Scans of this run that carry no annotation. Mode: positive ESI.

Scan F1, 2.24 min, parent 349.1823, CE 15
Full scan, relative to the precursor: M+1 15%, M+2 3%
strong (>30%): 120.080 148.076 176.071 349.184
medium (5-30%): 101.038 133.053 139.882 142.051 145.050 154.065 197.074 199.019 204.974 289.117

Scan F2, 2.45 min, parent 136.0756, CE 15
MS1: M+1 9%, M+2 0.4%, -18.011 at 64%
strong (>30%): 135.081 136.066

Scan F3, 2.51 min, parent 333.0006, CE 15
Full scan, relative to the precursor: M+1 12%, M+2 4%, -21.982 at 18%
strong (>30%): 253.045
medium (5-30%): 254.047
weak (<5%): 114.067 125.937 130.065 145.075 146.054 169.039 170.030 174.017 174.025 186.018 192.033 222.127

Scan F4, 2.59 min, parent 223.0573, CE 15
strong (>30%): 105.071 107.048 122.039 126.062 131.049 137.058 139.076 146.082 149.063 179.114 182.061 204.064 206.120 208.132

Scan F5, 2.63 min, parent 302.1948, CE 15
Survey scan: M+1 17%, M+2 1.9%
strong (>30%): 137.060 139.039 144.105 302.194
medium (5-30%): 108.042 130.065 143.047 144.045 144.100 147.044 226.113 235.820 241.090 243.125

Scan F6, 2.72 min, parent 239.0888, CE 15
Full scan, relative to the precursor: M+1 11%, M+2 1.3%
strong (>30%): 104.064 127.007 130.064 134.096 136.037 146.107 149.909 153.056 166.033 167.059 171.120 180.027 185.045 221.072

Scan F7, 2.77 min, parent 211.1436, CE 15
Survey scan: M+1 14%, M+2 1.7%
strong (>30%): 107.062 109.075 110.059 115.056 123.068 138.125 153.039 154.061 154.067 154.074 168.078 170.058 184.074 211.141

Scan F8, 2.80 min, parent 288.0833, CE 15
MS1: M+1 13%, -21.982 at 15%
strong (>30%): 112.967 115.052 131.085 146.085 163.083 167.104 170.059 172.076 177.093 208.041 242.995 259.918 273.109 276.836

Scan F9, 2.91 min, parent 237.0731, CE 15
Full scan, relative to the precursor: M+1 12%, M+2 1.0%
strong (>30%): 105.034 105.069 109.101 118.006 123.028 126.970 145.101 163.103 169.099 176.151 178.052 192.078 195.247 196.079

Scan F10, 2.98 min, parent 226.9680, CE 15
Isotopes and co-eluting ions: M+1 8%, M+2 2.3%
strong (>30%): 134.036 147.986 167.071
medium (5-30%): 125.058 134.095 142.082 142.089 148.014 149.910 167.065 168.094 172.085 178.062 197.103

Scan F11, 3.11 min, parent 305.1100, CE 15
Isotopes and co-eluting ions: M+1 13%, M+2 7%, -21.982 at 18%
strong (>30%): 180.066 180.071 224.058
medium (5-30%): 124.968 151.061 151.079 162.023 162.055 176.072 181.070 182.077 191.002 198.081 204.901

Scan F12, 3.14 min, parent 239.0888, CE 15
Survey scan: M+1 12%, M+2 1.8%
strong (>30%): 104.891 110.035 146.061 147.015 153.054 161.894 169.156 177.823 180.077 182.921 193.089 211.001 229.840 234.834

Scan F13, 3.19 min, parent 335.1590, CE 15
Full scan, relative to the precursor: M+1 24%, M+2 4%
strong (>30%): 125.022 130.064 133.980 151.989 154.090 161.058 165.071 169.066 169.865 170.058 186.056 262.783 267.804 277.065

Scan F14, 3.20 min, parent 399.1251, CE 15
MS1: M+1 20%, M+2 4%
strong (>30%): 112.081 125.071 153.070 196.081 204.045 249.152 381.162
medium (5-30%): 143.083 149.056 195.080 199.034 229.803 230.930 262.996

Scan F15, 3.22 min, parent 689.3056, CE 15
strong (>30%): 132.083 159.092 214.764 459.449 500.674 513.296 587.355 612.258 663.077 675.749 680.510 683.304 683.509 684.112

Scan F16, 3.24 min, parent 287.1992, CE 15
strong (>30%): 105.071 109.103 128.063 130.076 143.088 145.098 157.100 161.990 187.110 190.082 241.196 243.115 269.186 269.193

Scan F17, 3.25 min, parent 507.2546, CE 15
strong (>30%): 121.125 180.962 217.116 247.035 253.096 263.083 319.106 324.698 333.956 430.058 446.154 461.137 480.239 507.258

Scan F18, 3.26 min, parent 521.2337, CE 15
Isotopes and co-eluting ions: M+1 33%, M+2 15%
strong (>30%): 167.085 212.031 232.990 255.070 256.096 303.052 314.032 329.170 345.148 345.207 462.298 473.776 504.157 521.234

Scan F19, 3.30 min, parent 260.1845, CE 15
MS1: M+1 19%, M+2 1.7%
strong (>30%): 107.085 110.059 116.058 119.053 127.056 157.099 157.105 174.091 175.074 176.061 184.009 203.094 210.875 226.125

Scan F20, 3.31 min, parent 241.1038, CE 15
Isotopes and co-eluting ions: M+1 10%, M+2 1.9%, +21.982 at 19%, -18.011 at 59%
strong (>30%): 105.066 105.070 109.982 118.922 119.086 121.039 122.910 127.061 141.881 153.068 174.072 177.051 215.070 217.121

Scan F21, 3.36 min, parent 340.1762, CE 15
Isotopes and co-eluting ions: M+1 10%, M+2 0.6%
strong (>30%): 115.151 125.034 179.886 220.147 221.060 278.068 278.106 279.740 291.086 301.226 325.110 333.283 337.671 340.173

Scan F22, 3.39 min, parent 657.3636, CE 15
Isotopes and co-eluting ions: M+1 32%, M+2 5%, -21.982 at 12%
strong (>30%): 657.364
weak (<5%): 182.061 297.943 373.823 425.100 437.713 438.957 455.060 548.849 588.341 600.432 613.257 639.372 641.340

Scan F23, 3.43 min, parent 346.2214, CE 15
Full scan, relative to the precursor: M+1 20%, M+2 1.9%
strong (>30%): 105.070 118.962 176.118 241.144 346.219
medium (5-30%): 145.073 147.079 151.025 152.078 153.152 162.915 178.067 189.013 270.137

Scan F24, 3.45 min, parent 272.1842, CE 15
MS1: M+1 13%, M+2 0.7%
strong (>30%): 105.070 106.065 114.957 125.023 126.854 137.093 165.921 180.993 191.059 192.911 202.092 217.084 257.164 272.188

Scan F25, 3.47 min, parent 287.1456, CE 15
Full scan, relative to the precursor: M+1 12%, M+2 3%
strong (>30%): 215.125 287.145
medium (5-30%): 210.842 216.130 228.880 244.082
weak (<5%): 102.047 115.055 141.880 158.101 161.963 220.883 221.851 226.060

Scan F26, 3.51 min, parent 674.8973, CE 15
strong (>30%): 120.081 130.064 209.105 214.128 243.060 311.102 317.179 409.143 594.316 613.238 615.341 615.933 629.125 674.906

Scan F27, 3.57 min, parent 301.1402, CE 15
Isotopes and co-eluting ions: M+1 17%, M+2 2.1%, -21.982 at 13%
strong (>30%): 109.067 111.987 120.079 120.084 129.066 132.048 133.103 155.032 167.967 220.933 279.132
medium (5-30%): 205.051 239.178 243.077

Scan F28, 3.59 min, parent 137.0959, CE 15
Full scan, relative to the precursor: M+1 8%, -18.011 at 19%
strong (>30%): 137.097

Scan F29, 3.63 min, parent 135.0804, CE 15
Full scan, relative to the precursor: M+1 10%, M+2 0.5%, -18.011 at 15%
strong (>30%): 117.071 135.082

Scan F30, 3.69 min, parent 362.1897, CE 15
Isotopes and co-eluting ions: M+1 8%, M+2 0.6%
strong (>30%): 143.086 189.125 208.015 209.130 237.106 241.936 277.814 294.125 301.784 304.194 304.944 355.956 362.186 362.191

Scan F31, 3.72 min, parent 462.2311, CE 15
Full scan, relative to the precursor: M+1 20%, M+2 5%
strong (>30%): 462.232
medium (5-30%): 123.115 196.018 227.131 232.940 248.046 266.072 285.066 286.108 306.030 311.057 319.961 385.280 417.833

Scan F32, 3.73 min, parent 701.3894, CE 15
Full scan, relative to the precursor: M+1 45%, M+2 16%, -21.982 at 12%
strong (>30%): 701.393
weak (<5%): 213.141 321.078 326.974 337.152 489.257 496.604 526.416 539.309 571.834 583.246 583.262 602.797 613.341

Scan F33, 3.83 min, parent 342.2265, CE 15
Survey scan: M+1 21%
strong (>30%): 144.104 175.082 342.222
medium (5-30%): 102.884 118.856 144.951 145.096 145.117 169.083 183.062 228.023 291.280 298.103 320.204

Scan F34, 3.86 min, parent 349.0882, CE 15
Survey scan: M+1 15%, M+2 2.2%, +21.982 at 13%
strong (>30%): 113.022 121.101 133.105 133.902 145.085 149.005 151.993 159.120 199.023 199.883 212.874 218.077 220.021 307.030

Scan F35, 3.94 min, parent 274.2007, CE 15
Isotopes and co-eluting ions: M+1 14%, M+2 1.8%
strong (>30%): 111.987 113.963 121.101 122.131 132.903 151.924 169.057 183.077 191.092 203.029 209.943 210.805 247.942 267.289

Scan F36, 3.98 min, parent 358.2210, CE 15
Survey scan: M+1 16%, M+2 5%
strong (>30%): 117.067 131.046 146.038 155.015 156.019 170.023 176.963 177.092 181.126 198.025 200.040 215.105 244.029 341.019

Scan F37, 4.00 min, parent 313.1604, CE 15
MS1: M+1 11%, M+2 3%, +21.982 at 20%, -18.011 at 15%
strong (>30%): 128.060 131.046 132.045 135.079 165.024 174.126 174.900 208.991 214.122 240.064 255.086
medium (5-30%): 169.078 266.935 286.096

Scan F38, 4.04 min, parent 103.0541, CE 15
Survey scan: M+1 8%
strong (>30%): 103.055

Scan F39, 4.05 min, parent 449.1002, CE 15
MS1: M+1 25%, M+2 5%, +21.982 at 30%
strong (>30%): 273.109
medium (5-30%): 119.050 147.043 152.112 153.016 155.018 199.021 200.038 273.078 274.111 307.043 333.189 391.954 422.128

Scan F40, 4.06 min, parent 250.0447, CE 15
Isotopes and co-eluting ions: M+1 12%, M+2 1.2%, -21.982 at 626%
strong (>30%): 132.903 149.906
medium (5-30%): 108.082 115.056 145.064 147.045 147.080 150.914 151.902 174.069 190.932 192.930 217.122 233.041

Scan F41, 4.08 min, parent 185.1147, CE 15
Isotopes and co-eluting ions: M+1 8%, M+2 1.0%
strong (>30%): 109.843 116.929 117.034 135.979 137.002 140.135 144.044 146.082 154.866 155.059 173.055 175.881 182.211 183.064

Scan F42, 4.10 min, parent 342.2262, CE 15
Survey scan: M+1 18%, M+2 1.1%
strong (>30%): 129.068 144.104 146.094 156.090 163.115 169.086 171.077 201.045 205.089 209.064 243.133 299.069 315.171 342.224

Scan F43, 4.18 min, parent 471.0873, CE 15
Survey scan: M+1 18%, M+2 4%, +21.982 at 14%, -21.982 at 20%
strong (>30%): 107.017 117.072 177.124 186.130 194.079 230.154 273.024 279.156 297.164 298.157 338.167 340.214 364.079 453.083

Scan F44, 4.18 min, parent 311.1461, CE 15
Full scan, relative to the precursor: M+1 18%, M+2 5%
strong (>30%): 105.034 128.063 145.026 165.089 177.063 189.079 191.074 200.963 209.870 210.054 223.076 239.172 271.090 311.142

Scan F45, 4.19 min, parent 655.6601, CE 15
strong (>30%): 245.116 432.229 443.858 483.683 492.163 510.242 583.804 602.311 611.649 625.982 631.302 633.650 645.990 650.654

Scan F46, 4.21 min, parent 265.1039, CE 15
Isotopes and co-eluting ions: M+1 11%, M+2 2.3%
strong (>30%): 105.072 133.068 134.103 140.991 147.054 171.787 172.085 178.911 186.878 203.000 205.880 245.120 246.914 257.785

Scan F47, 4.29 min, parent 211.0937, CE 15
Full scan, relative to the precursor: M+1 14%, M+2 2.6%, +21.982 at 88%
strong (>30%): 104.122 105.069 113.985 114.970 122.947 125.867 137.176 140.051 151.139 157.917 166.080 184.958 192.160 211.094

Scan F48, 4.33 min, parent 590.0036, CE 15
strong (>30%): 135.114 155.985 173.962 286.121 293.039 309.201 367.789 375.129 385.105 423.681 436.415 503.108 504.864 575.451

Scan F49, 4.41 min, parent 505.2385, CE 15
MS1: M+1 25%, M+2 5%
strong (>30%): 505.237
medium (5-30%): 185.043 343.189
weak (<5%): 232.919 268.222 284.066 303.142 331.184 332.194 332.777 408.762 414.344 447.227 448.469

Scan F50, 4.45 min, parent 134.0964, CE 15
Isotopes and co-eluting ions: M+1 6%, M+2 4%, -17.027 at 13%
strong (>30%): 105.069

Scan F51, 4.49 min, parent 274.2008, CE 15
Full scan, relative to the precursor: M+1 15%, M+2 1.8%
strong (>30%): 119.018 132.906 136.993 164.970 167.911 167.917 193.053 215.128 218.824 235.899 240.864 245.025 245.189 274.201

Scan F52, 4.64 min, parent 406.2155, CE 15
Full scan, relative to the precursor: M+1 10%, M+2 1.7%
strong (>30%): 122.067 125.899 134.990 149.132 165.090 221.960 233.117 233.150 234.945 257.006 316.028 344.104 406.213
medium (5-30%): 231.135

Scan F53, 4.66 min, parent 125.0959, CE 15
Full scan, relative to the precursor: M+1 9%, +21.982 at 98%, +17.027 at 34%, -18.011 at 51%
strong (>30%): 111.514

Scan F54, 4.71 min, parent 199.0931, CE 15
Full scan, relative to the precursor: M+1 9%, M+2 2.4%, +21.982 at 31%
strong (>30%): 116.056 117.937 122.944 154.062 159.095 170.097 171.026 172.062 172.068
medium (5-30%): 138.180 142.075

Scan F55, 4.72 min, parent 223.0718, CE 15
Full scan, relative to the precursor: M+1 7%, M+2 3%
strong (>30%): 115.055 121.979 123.079 133.064 133.910 135.042 137.059 139.037 162.983 167.003 183.093 192.096 194.075 194.111

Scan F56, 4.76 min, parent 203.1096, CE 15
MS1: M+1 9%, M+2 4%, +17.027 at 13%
strong (>30%): 107.112 114.963 126.088 127.950 143.080 145.105 151.120 160.089 173.027 189.152 190.115 197.045 198.095 200.170

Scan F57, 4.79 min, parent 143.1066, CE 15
strong (>30%): 128.049

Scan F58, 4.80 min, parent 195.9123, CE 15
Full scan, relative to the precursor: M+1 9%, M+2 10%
strong (>30%): 113.965 117.935 135.117 143.076 143.082 145.102 148.092 165.072 182.086
medium (5-30%): 123.117 153.068 179.080

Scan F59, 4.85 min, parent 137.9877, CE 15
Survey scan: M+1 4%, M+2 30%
strong (>30%): 138.059

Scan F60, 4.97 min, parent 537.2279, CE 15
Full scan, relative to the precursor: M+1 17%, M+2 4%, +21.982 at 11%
strong (>30%): 343.188 361.195 361.203
medium (5-30%): 138.055 164.935 226.967 247.218 286.092 300.736 361.277 362.197 363.200 411.924 471.354

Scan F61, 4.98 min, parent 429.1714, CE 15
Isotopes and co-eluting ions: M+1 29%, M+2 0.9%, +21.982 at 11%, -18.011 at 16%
strong (>30%): 120.083 140.918 144.082 219.012 238.061 253.091 253.179 254.058 255.105 255.161 283.963 286.790 293.038 429.176

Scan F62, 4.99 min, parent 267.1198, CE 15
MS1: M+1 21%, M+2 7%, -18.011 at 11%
strong (>30%): 106.073 117.071 132.903 153.052 153.070 160.119 174.008 174.903 178.909 179.074 181.058 185.884 198.929 210.108

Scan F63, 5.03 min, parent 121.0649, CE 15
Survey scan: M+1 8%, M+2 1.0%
strong (>30%): 121.065

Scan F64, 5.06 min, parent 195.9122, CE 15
strong (>30%): 107.071 109.065 111.042 113.963 114.936 135.043 140.920 194.080

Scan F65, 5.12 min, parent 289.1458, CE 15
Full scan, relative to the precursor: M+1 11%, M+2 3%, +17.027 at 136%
strong (>30%): 109.065 129.103 130.074 130.908 133.985 142.080 150.000 166.096 169.103 171.995 212.873 215.868 216.064 247.149

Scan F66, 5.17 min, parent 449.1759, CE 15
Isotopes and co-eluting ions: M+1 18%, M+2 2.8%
strong (>30%): 449.178
medium (5-30%): 123.045 276.156 276.161
weak (<5%): 115.057 138.091 163.078 205.813 277.139 277.155 277.162 286.117 374.747 386.748

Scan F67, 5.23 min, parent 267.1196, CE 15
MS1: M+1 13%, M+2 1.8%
strong (>30%): 103.125 115.056 132.903 138.969 267.122
medium (5-30%): 122.023 128.859 150.912 199.812 215.169 232.132 238.974 258.092 264.797

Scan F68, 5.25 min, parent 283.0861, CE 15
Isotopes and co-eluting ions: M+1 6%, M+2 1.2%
strong (>30%): 111.019 128.060 134.098 144.102 155.902 159.045 195.065 197.047 203.995 221.177 252.949 262.909 269.165 281.093

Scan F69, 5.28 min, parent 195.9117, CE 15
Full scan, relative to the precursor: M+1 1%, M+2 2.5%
strong (>30%): 105.140 106.068 111.130 114.935 117.934 143.898 149.192 152.853 154.013 158.820 163.010 169.138 183.839 190.177

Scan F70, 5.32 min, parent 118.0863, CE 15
strong (>30%): 103.047

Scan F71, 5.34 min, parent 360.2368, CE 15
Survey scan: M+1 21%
strong (>30%): 113.965 118.934 128.893 131.086 135.114 166.086 198.812 235.942 285.778 307.707 335.913 340.773 356.981 358.124

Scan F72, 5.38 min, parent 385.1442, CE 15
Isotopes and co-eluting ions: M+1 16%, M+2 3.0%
strong (>30%): 177.052 177.057 188.008 191.011 193.100 203.110 215.069 236.082 238.856 249.115 266.956 270.033 294.796 341.836

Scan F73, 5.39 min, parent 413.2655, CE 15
strong (>30%): 137.993 145.981 172.949 213.003 228.071 232.109 237.116 244.819 249.832 270.001 298.833 303.041 314.393 339.830

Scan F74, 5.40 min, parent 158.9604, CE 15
strong (>30%): 103.054

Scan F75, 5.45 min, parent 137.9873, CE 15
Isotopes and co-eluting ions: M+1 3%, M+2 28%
strong (>30%): 122.370

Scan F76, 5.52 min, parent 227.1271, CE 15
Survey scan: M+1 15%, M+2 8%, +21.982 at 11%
strong (>30%): 119.047 120.052 123.011 123.038 128.062 139.007 143.087 149.905 149.917 151.908 167.921 190.935 194.992 209.045

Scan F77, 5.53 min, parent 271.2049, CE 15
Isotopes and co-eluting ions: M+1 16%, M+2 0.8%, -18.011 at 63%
strong (>30%): 127.875 134.105 150.910 150.916 184.991 187.114 189.057 192.238 199.151 208.006 212.079 214.979 215.106 257.017

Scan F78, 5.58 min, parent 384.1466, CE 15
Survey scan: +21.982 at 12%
strong (>30%): 122.978 156.090 165.093 179.086 185.095 187.115 189.090 211.166 213.127 231.137 241.122 258.896 258.980 259.128

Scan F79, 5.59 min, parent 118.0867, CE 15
strong (>30%): 117.074

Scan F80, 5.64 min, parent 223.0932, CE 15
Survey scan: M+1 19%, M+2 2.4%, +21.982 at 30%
strong (>30%): 115.055 131.087 133.914 137.984 149.063 149.903 150.911 165.066 165.924 168.075 168.923 185.051 185.883
medium (5-30%): 103.051

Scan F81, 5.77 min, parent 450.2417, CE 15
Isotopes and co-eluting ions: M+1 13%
strong (>30%): 128.986 161.133 197.107 208.051 267.289 274.060 274.158 277.140 290.970 298.187 360.166 393.971 428.690 450.238

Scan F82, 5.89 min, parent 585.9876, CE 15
strong (>30%): 103.891 147.096 209.855 210.035 214.083 229.158 244.061 252.805 412.176 429.013 469.303 502.466 531.245 564.624

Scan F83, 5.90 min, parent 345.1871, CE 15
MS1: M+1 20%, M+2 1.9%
strong (>30%): 273.166 345.187
medium (5-30%): 131.083 187.143 271.203 274.172 331.225
weak (<5%): 173.134 179.043 199.988 209.097 238.242 247.101 280.151

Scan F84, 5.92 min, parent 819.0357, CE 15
strong (>30%): 438.513 467.198 586.192 614.360 678.286 727.353 763.391 791.962 797.673 804.123 809.103 814.708
medium (5-30%): 219.099 384.129

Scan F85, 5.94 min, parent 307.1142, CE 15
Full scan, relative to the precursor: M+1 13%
strong (>30%): 173.076 209.873
medium (5-30%): 105.070 126.022 134.920 144.103 155.158 177.117 192.872 210.880 231.760 235.182 271.019 307.113

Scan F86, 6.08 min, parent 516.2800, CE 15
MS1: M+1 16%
strong (>30%): 516.280
medium (5-30%): 165.092
weak (<5%): 137.097 166.094 196.132 261.144 275.273 276.115 306.998 339.966 368.157 383.845 398.461 469.993

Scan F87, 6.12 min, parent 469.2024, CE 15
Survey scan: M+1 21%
strong (>30%): 165.091
medium (5-30%): 109.102 137.096 149.913 166.092 166.097 261.148
weak (<5%): 141.016 234.069 279.158 293.170 295.153 307.121 364.033

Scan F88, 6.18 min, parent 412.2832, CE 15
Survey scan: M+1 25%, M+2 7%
strong (>30%): 133.099 135.084 135.117 145.102 147.079 155.088 159.115 184.042 185.133 209.136 235.151 239.164 319.242 337.254

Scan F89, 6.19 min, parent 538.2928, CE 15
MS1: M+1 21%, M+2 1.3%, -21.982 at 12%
strong (>30%): 160.991 249.849 278.142 311.091 361.238 362.300 363.250 366.198 366.227 511.245 517.936 518.276 518.618 538.295

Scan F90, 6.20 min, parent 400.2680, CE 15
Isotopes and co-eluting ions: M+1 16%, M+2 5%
strong (>30%): 105.070 126.974 126.985 146.024 149.098 151.039 167.088 188.068 230.126 232.096 257.120 267.030 278.126 356.114

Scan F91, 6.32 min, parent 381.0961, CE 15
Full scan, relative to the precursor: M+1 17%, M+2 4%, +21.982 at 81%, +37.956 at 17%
strong (>30%): 105.068 107.052 128.063 136.084 142.078 143.082 164.995 170.880 186.098 209.115 216.090 229.161 230.099 301.133

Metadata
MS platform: Waters SYNAPT G2-S
